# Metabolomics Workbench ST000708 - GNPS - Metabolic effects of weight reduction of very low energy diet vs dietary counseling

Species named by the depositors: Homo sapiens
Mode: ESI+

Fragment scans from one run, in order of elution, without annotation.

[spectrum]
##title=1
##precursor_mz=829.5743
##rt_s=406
# m/z,INTENSITY %
184.072,7
506.295,3
506.362,10
526.324,10
527.343,2
545.332,4
627.532,2
687.417,3
688.270,7
829.583,100

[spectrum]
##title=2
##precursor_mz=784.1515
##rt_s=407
# m/z,INTENSITY %
184.073,100
185.076,8

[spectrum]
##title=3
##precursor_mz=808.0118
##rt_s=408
# m/z,INTENSITY %
146.983,8
184.073,33
603.537,16
625.516,55
749.503,79
786.599,57
787.599,100
788.577,6
788.609,41
788.657,14

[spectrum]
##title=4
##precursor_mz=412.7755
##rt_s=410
# m/z,INTENSITY %
319.195,100
323.228,12

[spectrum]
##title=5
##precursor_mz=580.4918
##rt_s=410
# m/z,INTENSITY %
149.097,9
229.157,19
247.172,15
257.155,14
275.163,23
293.177,43
517.460,69
545.465,25
563.468,100
580.493,77

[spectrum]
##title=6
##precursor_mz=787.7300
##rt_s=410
# m/z,INTENSITY %
125.000,10
184.073,100
185.076,40
525.373,4
785.094,18

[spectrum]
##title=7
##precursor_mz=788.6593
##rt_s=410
# m/z,INTENSITY %
125.000,6
184.073,100
185.076,51
186.078,24
786.091,13

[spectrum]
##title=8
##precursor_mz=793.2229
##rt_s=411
# m/z,INTENSITY %
651.535,11
652.538,100

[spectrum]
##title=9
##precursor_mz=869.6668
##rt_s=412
# m/z,INTENSITY %
184.073,21
786.604,100
810.565,5
811.602,90
836.626,5

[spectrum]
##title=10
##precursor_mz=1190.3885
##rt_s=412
# m/z,INTENSITY %
184.077,5
786.597,71
787.587,10
787.618,4
808.580,100
809.594,19

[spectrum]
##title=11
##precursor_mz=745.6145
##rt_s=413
# m/z,INTENSITY %
184.073,57
185.076,8
603.534,7
604.538,100

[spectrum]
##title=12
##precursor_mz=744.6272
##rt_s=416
# m/z,INTENSITY %
184.074,31
603.535,100

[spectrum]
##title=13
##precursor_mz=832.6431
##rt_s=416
# m/z,INTENSITY %
184.072,16
604.534,9
649.518,27
745.561,10
745.591,12
773.515,18
773.576,6
774.601,100

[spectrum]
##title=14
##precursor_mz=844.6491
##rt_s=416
# m/z,INTENSITY %
184.072,17
604.542,6
745.560,7
784.504,6
786.596,100

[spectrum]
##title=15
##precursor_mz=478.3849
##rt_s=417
# m/z,INTENSITY %
88.114,100
355.067,9
478.379,59

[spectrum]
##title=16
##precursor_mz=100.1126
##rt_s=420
# m/z,INTENSITY %
53.043,4
55.057,100
58.068,7
83.087,93
100.114,84

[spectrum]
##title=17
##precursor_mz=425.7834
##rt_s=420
# m/z,INTENSITY %
323.221,5
345.210,100
425.787,26

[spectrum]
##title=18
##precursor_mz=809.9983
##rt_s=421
# m/z,INTENSITY %
184.075,100
185.086,5
776.509,6
782.614,10
783.573,6
784.558,12
784.591,9
785.562,7

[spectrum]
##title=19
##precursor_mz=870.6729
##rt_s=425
# m/z,INTENSITY %
184.073,16
812.617,100

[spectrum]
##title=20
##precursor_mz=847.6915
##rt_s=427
# m/z,INTENSITY %
184.073,47
185.075,6
760.640,17
764.613,5
776.614,4
788.607,8
789.618,100

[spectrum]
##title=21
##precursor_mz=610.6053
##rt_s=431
# m/z,INTENSITY %
59.063,39
311.257,35
312.259,25
313.266,20
338.276,30
339.280,15
534.544,9
575.492,100
592.566,8
593.486,9

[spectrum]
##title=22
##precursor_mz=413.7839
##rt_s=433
# m/z,INTENSITY %
86.100,7
321.215,100
323.224,16
413.788,10

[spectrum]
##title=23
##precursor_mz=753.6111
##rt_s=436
# m/z,INTENSITY %
203.180,5
294.316,6
361.274,86
362.278,100
392.292,68
393.296,66
484.283,9
485.284,9
612.543,64
735.555,11

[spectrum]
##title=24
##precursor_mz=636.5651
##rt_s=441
# m/z,INTENSITY %
336.264,4
337.272,9
338.276,17
339.283,13
601.509,100
619.519,43

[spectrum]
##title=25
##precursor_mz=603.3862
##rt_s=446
# m/z,INTENSITY %
88.115,100
89.116,7

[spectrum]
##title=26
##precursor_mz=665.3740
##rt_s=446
# m/z,INTENSITY %
215.142,26
279.116,12
321.208,15
511.205,15
548.530,14
548.561,12
567.265,100
605.312,94
623.325,79
665.374,81

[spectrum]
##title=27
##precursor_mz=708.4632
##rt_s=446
# m/z,INTENSITY %
88.114,37
310.296,10
361.270,22
387.278,41
397.299,24
406.301,70
610.511,26
667.217,34
667.239,79
708.459,100

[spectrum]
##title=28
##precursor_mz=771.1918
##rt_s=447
# m/z,INTENSITY %
146.979,10
184.068,7
184.079,12
565.545,8
566.563,20
630.611,8
711.535,31
712.528,100

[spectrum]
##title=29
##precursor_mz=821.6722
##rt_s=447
# m/z,INTENSITY %
638.583,59
762.574,100

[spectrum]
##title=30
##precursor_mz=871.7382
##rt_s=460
# m/z,INTENSITY %
184.073,14
813.681,100
871.730,12
